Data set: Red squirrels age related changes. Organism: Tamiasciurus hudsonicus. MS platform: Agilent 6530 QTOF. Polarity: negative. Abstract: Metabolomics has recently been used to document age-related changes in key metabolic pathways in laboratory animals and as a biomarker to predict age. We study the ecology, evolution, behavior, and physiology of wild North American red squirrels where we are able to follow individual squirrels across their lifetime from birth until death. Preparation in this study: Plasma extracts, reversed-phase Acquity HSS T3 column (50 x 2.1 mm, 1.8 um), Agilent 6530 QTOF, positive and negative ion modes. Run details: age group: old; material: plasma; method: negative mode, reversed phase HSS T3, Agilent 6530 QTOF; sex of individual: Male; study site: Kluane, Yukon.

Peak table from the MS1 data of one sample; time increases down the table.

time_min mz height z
22.77 153.868 3.6e3 -
22.77 725.568 3.5e3 1
22.77 659.398 3.5e3 1
22.77 951.661 3.2e3 1
22.77 456.141 3.2e3 1
22.77 444.070 3.0e3 -
22.77 155.866 2.4e3 -
22.77 293.182 2.1e3 -
22.77 963.622 2.1e3 -
22.77 689.450 2.0e3 -
22.77 965.626 1.9e3 -
22.77 574.321 1.8e3 -
22.77 585.363 1.8e3 -
22.77 681.393 1.8e3 -
22.77 399.320 1.7e3 -
22.77 755.470 1.7e3 -
22.77 423.233 1.4e3 -
22.77 990.683 1.4e3 1
22.78 658.392 5.0e3 -
22.78 694.429 4.5e3 1
22.78 584.352 4.2e3 -
22.78 405.175 3.8e3 -
22.78 639.419 3.6e3 -
22.78 717.437 3.2e3 1
22.78 475.320 2.9e3 -
22.78 641.416 2.5e3 -
22.78 433.171 2.4e3 -
22.78 732.427 2.0e3 -
22.78 414.132 1.7e3 -
22.78 682.390 1.6e3 -
22.78 425.161 1.5e3 -
22.78 698.620 1.4e3 -
22.78 678.403 1.4e3 -
22.79 455.316 3.3e3 -
22.79 746.435 2.4e3 -
22.79 407.172 1.7e3 -
22.79 707.407 1.6e3 -
22.79 628.527 1.5e3 -
22.79 816.610 5.5e3 1
22.79 708.434 3.5e3 1
22.79 409.188 3.4e3 -
22.79 494.330 3.0e3 -
22.80 394.181 2.2e3 -
22.80 483.195 2.0e3 -
22.80 630.399 1.9e3 -
22.80 876.558 1.9e3 -
22.80 313.235 1.6e3 -
22.80 753.414 1.4e3 -
22.81 674.422 2.9e3 1
22.81 335.222 2.5e3 1
22.81 832.655 2.5e3 -
22.81 321.218 1.9e3 -
22.81 839.683 1.8e3 -
22.81 953.558 1.7e3 -
22.81 926.629 1.6e3 -
22.81 477.182 1.5e3 -
22.81 419.140 1.4e3 -
22.82 487.318 6.8e3 1
22.82 427.164 4.8e3 -
22.82 355.320 4.1e3 1
22.82 408.163 3.8e3 -
22.83 552.367 8.2e3 1
22.83 735.436 2.9e3 -
22.83 736.437 2.6e3 -
22.83 415.319 1.7e3 -
22.83 419.133 1.7e3 -
22.83 740.479 1.7e3 -
22.83 540.333 1.6e3 -
22.83 496.260 1.5e3 -
22.84 532.304 4.6e3 -
22.84 662.415 3.4e3 -
22.84 573.348 2.5e3 -
22.84 522.275 2.0e3 -
22.84 440.187 1.5e3 -
22.84 572.348 8.8e3 1
22.84 299.259 7.7e3 -
22.84 494.325 3.6e3 -
22.84 954.550 1.5e3 -
22.85 353.305 2.7e3 -
22.85 283.265 1.6e3 -
22.86 557.454 2.8e3 -
22.86 618.399 2.4e3 -
22.86 619.405 2.0e3 -
22.87 511.364 1.0e4 1
22.87 628.397 2.4e3 -
22.87 362.284 2.2e3 -
22.87 390.133 1.9e3 -
22.87 660.410 1.6e3 -
22.87 417.294 1.5e3 -
22.87 450.173 1.5e3 -
22.88 374.233 1.0e4 -
22.88 751.609 9.3e3 1
22.88 534.339 9.0e3 1
22.88 637.524 7.8e3 -
22.88 823.632 7.5e3 1
22.88 652.409 6.9e3 -
22.88 764.616 6.4e3 -
22.88 442.168 6.1e3 1
22.88 613.402 5.6e3 1
22.88 848.655 5.1e3 1
22.88 663.417 4.6e3 -
22.88 215.032 4.4e3 -
22.88 610.395 4.3e3 -
22.88 653.404 4.2e3 1
22.88 670.430 4.2e3 1
22.88 805.658 4.1e3 -
22.88 423.346 4.0e3 -
22.88 802.623 3.4e3 -
22.88 471.347 3.3e3 -
22.88 481.350 3.0e3 -
22.88 132.941 2.7e3 -
22.88 115.040 2.6e3 -
22.88 754.492 2.4e3 -
22.88 409.327 2.3e3 -
22.88 525.374 2.3e3 -
22.88 491.357 2.2e3 -
22.88 624.432 2.1e3 -
22.88 381.108 2.1e3 -
22.88 431.191 2.0e3 -
22.88 891.611 1.9e3 1
22.88 612.391 1.6e3 -
22.88 422.153 1.6e3 -
22.88 738.453 1.6e3 -
22.88 729.403 1.6e3 -
22.88 701.595 1.5e3 -
22.88 812.521 1.5e3 -
22.88 889.585 1.5e3 -
22.88 942.667 1.5e3 1
22.88 488.159 1.4e3 -
22.89 644.412 1.0e4 1
22.89 688.437 8.6e3 1
22.89 416.078 8.5e3 -
22.89 435.341 8.0e3 -
22.89 418.072 7.7e3 -
22.89 363.208 7.6e3 -
22.89 412.126 7.3e3 1
22.89 418.158 7.0e3 1
22.89 873.647 6.0e3 1
22.89 811.677 5.6e3 1
22.89 193.857 5.1e3 -
22.89 191.860 5.1e3 -
22.89 432.140 4.4e3 1
22.89 863.574 4.3e3 -
22.89 439.340 3.9e3 -
22.89 372.142 3.8e3 -
22.89 611.400 3.8e3 -
22.89 661.519 3.7e3 -
22.89 441.248 3.7e3 -
22.89 400.159 3.6e3 -
22.89 879.659 3.2e3 -
22.89 499.361 3.2e3 -
22.89 898.662 2.9e3 1
22.89 321.207 2.9e3 -
22.89 591.431 2.8e3 -
22.89 923.665 2.7e3 1
22.89 726.403 2.7e3 -
22.89 420.070 2.7e3 -
22.89 987.698 2.4e3 1
22.89 719.448 2.3e3 -
22.89 502.183 2.3e3 -
22.89 769.437 2.1e3 -
22.89 155.865 2.1e3 -
22.89 409.321 2.1e3 -
22.89 459.344 2.1e3 -
22.89 720.436 2.0e3 -
22.89 728.407 1.8e3 -
22.89 735.609 1.8e3 -
22.89 195.853 1.7e3 -
22.89 737.432 1.6e3 -
22.89 504.174 1.6e3 -
22.89 941.636 1.6e3 -
22.89 207.924 1.5e3 -
22.89 701.468 1.5e3 -
22.89 666.427 1.5e3 -
22.89 696.429 1.5e3 -
22.89 217.032 1.4e3 -
22.89 632.402 1.4e3 -
22.89 387.208 6.2e3 -
22.89 669.426 6.0e3 -
22.89 424.148 5.9e3 1
22.89 668.412 5.2e3 -
22.89 657.485 5.0e3 1
22.89 405.172 4.9e3 -
22.89 767.441 4.5e3 -
22.89 712.434 4.0e3 1
22.89 675.535 3.8e3 -
22.89 385.188 3.8e3 -
22.89 153.868 3.6e3 -
22.89 483.307 3.2e3 -
22.89 448.150 3.0e3 -
22.89 722.444 2.9e3 1
22.89 478.202 2.6e3 -
22.89 947.660 2.5e3 -
22.89 406.175 2.4e3 -
22.89 485.309 2.3e3 -
22.89 718.433 2.1e3 -
22.89 897.644 2.0e3 -
22.89 642.408 1.9e3 -
22.89 401.162 1.7e3 -
22.89 661.413 1.7e3 -
22.89 464.182 1.6e3 -
22.89 706.415 1.6e3 -
22.89 665.423 1.6e3 -
22.90 684.443 3.4e3 1
22.90 459.195 2.5e3 -
22.90 437.329 2.5e3 -
22.90 603.370 2.5e3 1
22.90 734.456 2.3e3 1
22.90 449.164 1.8e3 -
22.90 473.296 1.5e3 -
22.91 475.312 2.6e3 -
22.91 383.106 2.1e3 -
22.92 384.163 4.9e3 -
22.92 880.592 4.1e3 1
22.92 403.264 3.9e3 -
22.92 453.181 1.7e3 -
22.92 744.450 1.7e3 -
22.94 714.459 2.2e3 -
22.94 579.355 1.6e3 -
22.94 695.438 1.5e3 -
22.95 748.453 3.2e3 -
22.95 419.148 2.3e3 -
22.95 753.416 2.0e3 -
22.95 444.171 8.5e3 1
22.95 458.154 5.8e3 1
22.95 643.447 4.1e3 -
22.95 843.635 4.0e3 1
22.95 409.120 3.9e3 -
22.95 715.449 3.3e3 1
22.95 657.401 2.7e3 1
22.95 754.416 2.5e3 -
22.95 155.866 2.4e3 -
22.95 416.145 2.4e3 -
22.95 445.318 2.4e3 -
22.95 481.338 2.4e3 -
22.95 677.470 2.4e3 -
22.95 551.377 1.9e3 -
22.95 656.409 1.9e3 -
22.95 569.345 1.9e3 -
22.95 411.119 1.8e3 -
22.95 487.315 1.6e3 -
22.95 493.355 1.5e3 -
22.95 998.683 1.4e3 -
22.96 325.186 9.6e3 -
22.96 355.267 8.8e3 -
22.96 665.431 8.5e3 1
22.96 926.703 8.3e3 1
22.96 704.433 8.3e3 1
22.96 468.182 7.2e3 1
22.96 883.708 7.2e3 1
22.96 957.710 7.0e3 1
22.96 323.191 6.7e3 -
22.96 613.523 6.7e3 1
22.96 589.450 6.5e3 1
22.96 461.317 6.3e3 1
22.96 471.348 6.2e3 1
22.96 193.857 6.2e3 -
22.96 215.033 6.2e3 -
22.96 721.461 6.1e3 1
22.96 305.179 5.5e3 -
22.96 525.380 5.2e3 -
22.96 447.347 5.0e3 -
22.96 398.160 4.9e3 -
22.96 397.223 4.9e3 -
22.96 591.461 4.5e3 1
22.96 179.056 3.9e3 -
22.96 644.438 3.9e3 -
22.96 607.398 3.8e3 1
22.96 435.348 3.7e3 -
22.96 441.256 3.6e3 -
22.96 605.381 3.5e3 1
22.96 407.123 3.3e3 -
22.96 313.170 3.3e3 -
22.96 379.177 3.3e3 -
22.96 117.929 3.1e3 -
22.96 969.668 3.0e3 1
22.96 684.422 2.9e3 -
22.96 727.607 2.9e3 1
22.96 688.456 2.7e3 1
22.96 676.463 2.6e3 -
22.96 195.853 2.5e3 -
22.96 118.926 2.4e3 -
22.96 110.976 2.4e3 -
22.96 741.391 2.4e3 1
22.96 899.676 2.3e3 -
22.96 478.328 2.3e3 -
22.96 217.031 2.1e3 -
22.96 930.698 1.8e3 -
22.96 467.354 1.8e3 -
22.96 841.620 1.7e3 -
22.96 585.159 1.7e3 -
22.96 824.410 1.7e3 -
22.96 225.061 1.7e3 -
22.96 391.462 1.6e3 -
22.96 950.686 1.5e3 -
22.96 967.665 1.5e3 -
22.96 859.542 1.5e3 1
22.96 418.144 1.5e3 -
22.96 878.571 1.5e3 -
22.97 191.861 7.5e3 -
22.97 662.423 7.4e3 1
22.97 134.893 7.4e3 -
22.97 321.221 6.8e3 1
22.97 951.695 5.4e3 1
22.97 589.445 4.3e3 1
22.97 395.279 4.3e3 -
22.97 426.172 4.3e3 1
22.97 781.453 3.6e3 -
22.97 573.451 3.5e3 1
22.97 394.284 3.3e3 -
22.97 752.410 3.2e3 -
22.97 411.343 3.0e3 -
22.97 791.482 2.9e3 -
22.97 994.713 2.6e3 1
22.97 342.211 2.6e3 -
22.97 940.683 2.6e3 1
22.97 593.475 2.3e3 -
22.97 857.527 2.3e3 -
22.97 758.463 2.2e3 1
22.97 783.453 1.9e3 -
22.97 712.456 1.9e3 -
22.97 686.422 1.8e3 -
22.97 448.162 1.7e3 -
22.97 599.171 1.7e3 -
22.97 162.840 1.6e3 -
22.98 407.193 5.2e3 1
22.98 153.868 3.4e3 -
22.98 900.641 3.3e3 -
22.98 680.432 3.0e3 1
22.98 645.442 3.0e3 -
22.98 509.349 2.4e3 -
22.98 435.185 2.3e3 -
22.98 810.442 2.1e3 1
22.98 195.810 1.8e3 -
22.98 856.535 1.8e3 -
22.98 835.532 1.7e3 -
22.98 506.135 1.5e3 -
22.99 755.525 8.9e3 1
22.99 367.243 5.7e3 1
22.99 508.339 4.7e3 -
22.99 710.461 3.3e3 -
22.99 502.176 2.4e3 1
22.99 750.448 1.9e3 1
22.99 749.457 1.8e3 -
22.99 812.463 1.4e3 -
23.00 586.365 3.1e3 -
23.00 696.441 2.7e3 1
23.00 450.164 1.7e3 -
23.00 809.450 1.5e3 -
23.00 399.251 3.6e3 -
23.00 740.472 2.9e3 -
23.00 634.425 2.3e3 -
23.00 577.388 2.2e3 -
23.00 396.198 2.1e3 -
23.00 703.484 2.0e3 -
23.00 712.450 1.8e3 -
23.01 678.455 4.8e3 -
23.01 777.621 3.4e3 -
23.01 423.349 3.2e3 1
23.01 431.183 2.9e3 -
23.01 485.212 2.7e3 1
23.01 541.373 2.5e3 -
23.01 615.531 2.3e3 -
23.01 479.194 2.2e3 -
23.01 599.186 1.8e3 1
23.02 410.178 6.5e3 -
23.02 585.187 1.6e3 -
23.03 429.180 4.7e3 -
23.03 393.290 3.2e3 -
23.05 622.412 2.8e3 -
23.05 679.456 2.7e3 -
23.05 667.457 2.1e3 -
23.05 432.179 1.8e3 -
23.05 680.449 1.6e3 -
23.05 623.427 1.4e3 -
23.05 337.235 7.9e3 1
23.05 442.203 6.3e3 -
23.05 615.539 4.3e3 1
23.05 369.177 4.1e3 -
23.05 398.178 3.8e3 -
23.05 388.148 3.8e3 -
23.05 315.255 2.6e3 -
23.05 405.221 2.4e3 -
23.05 370.182 1.7e3 -
23.05 390.148 1.6e3 -
23.05 587.190 1.5e3 -
23.05 902.556 1.5e3 -
23.05 367.319 1.5e3 -
23.06 834.548 7.1e3 1
23.06 824.516 1.7e3 -
23.06 741.400 1.6e3 -
23.07 375.251 9.6e3 -
23.07 407.188 5.3e3 1
23.07 704.472 4.7e3 1
23.07 653.554 4.2e3 1
23.07 742.484 3.8e3 -
23.07 426.165 3.6e3 -
23.07 365.223 3.3e3 -
23.07 437.203 2.3e3 -
23.07 717.469 2.2e3 -
